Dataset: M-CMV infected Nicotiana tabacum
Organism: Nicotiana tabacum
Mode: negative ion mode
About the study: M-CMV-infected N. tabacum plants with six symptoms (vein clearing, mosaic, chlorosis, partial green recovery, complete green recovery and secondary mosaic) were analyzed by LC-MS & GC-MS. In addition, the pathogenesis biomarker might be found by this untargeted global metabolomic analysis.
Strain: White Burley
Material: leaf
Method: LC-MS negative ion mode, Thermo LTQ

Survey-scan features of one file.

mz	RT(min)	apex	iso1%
221.0	3.47	1.8e4	13
161.0	3.47	9.4e3	-
518.0	3.47	9.1e3	-
457.2	3.47	7.7e3	21
491.1	3.47	7.3e3	20
431.3	3.49	1.5e4	28
519.1	3.50	6.5e3	32
601.1	3.51	8.1e3	36
484.2	3.52	6.5e3	36
625.3	3.53	1.8e4	27
684.4	3.53	7.1e3	39
486.4	3.53	6.1e3	33
647.2	3.53	2.4e4	28
299.3	3.54	1.8e4	18
449.3	3.54	6.3e3	-
573.4	3.58	6.3e3	29
169.0	3.58	1.8e4	14
431.3	3.59	3.3e4	24
490.5	3.59	1.7e4	31
189.1	3.59	9.1e3	21
449.3	3.60	9.7e3	22
239.2	3.60	9.3e3	13
835.4	3.61	1.3e4	50
535.3	3.61	8.3e3	32
983.3	3.61	6.0e3	47
431.3	3.64	8.3e4	24
413.3	3.64	2.8e4	23
215.2	3.64	7.0e3	-
488.4	3.65	1.0e4	-
821.4	3.66	3.5e5	41
461.4	3.66	1.0e4	34
843.3	3.66	7.8e3	43
698.4	3.69	1.9e4	38
820.5	3.70	1.7e4	-
481.3	3.71	2.1e4	22
463.2	3.72	1.9e4	25
714.4	3.73	7.3e3	38
631.1	3.74	3.3e4	32
341.3	3.74	6.8e3	18
803.4	3.75	1.6e4	45
819.3	3.77	1.4e4	48
431.3	3.78	3.5e4	22
587.4	3.78	2.1e4	31
429.3	3.78	1.4e4	27
938.1	3.78	7.2e3	56
517.4	3.78	7.3e3	36
415.4	3.80	3.0e4	27
325.3	3.81	8.1e3	23
803.3	3.82	1.1e4	49
341.3	3.82	7.7e3	25
835.4	3.82	2.1e5	45
401.3	3.82	9.3e3	-
357.3	3.85	1.4e4	18
369.1	3.86	5.5e4	20
179.0	3.86	2.6e4	8
739.2	3.86	1.0e4	-
405.3	3.86	6.5e3	26
805.4	3.89	1.4e4	34
485.4	3.89	7.9e3	26
445.4	3.92	8.9e3	27
470.4	3.93	8.0e3	-
481.3	3.94	1.2e4	31
413.3	3.95	1.1e4	17
601.4	3.96	2.0e4	31
357.2	3.96	1.7e4	15
819.3	3.99	5.1e4	42
369.2	3.99	1.2e4	23
470.4	3.99	6.1e3	40
198.1	4.02	6.6e3	-
474.5	4.03	1.0e4	-
371.3	4.03	4.2e4	21
395.3	4.05	7.5e3	21
242.2	4.07	4.4e4	15
285.2	4.07	9.4e3	19
265.1	4.07	7.3e3	12
472.4	4.07	1.7e4	-
887.3	4.15	9.8e3	-
158.1	4.16	1.4e6	8
805.4	4.16	3.6e4	39
204.1	4.16	1.2e4	15
156.3	4.16	4.8e4	-
327.3	4.17	7.6e5	19
654.9	4.17	3.1e4	31
363.1	4.17	1.2e4	17
349.2	4.17	9.6e3	17
410.9	4.17	8.1e3	26
803.4	4.20	6.4e3	60
143.1	4.21	8.0e3	-
203.2	4.22	1.7e4	-
83.0	4.23	7.5e3	-
819.3	4.24	8.4e3	-
403.3	4.25	9.3e3	26
327.3	4.26	3.2e4	-
173.1	4.27	1.8e4	10
821.4	4.28	2.2e4	47
835.4	4.28	1.6e4	46
618.5	4.29	1.1e4	48
399.2	4.29	6.2e3	22
687.4	4.36	8.4e3	32
371.2	4.38	1.1e4	18
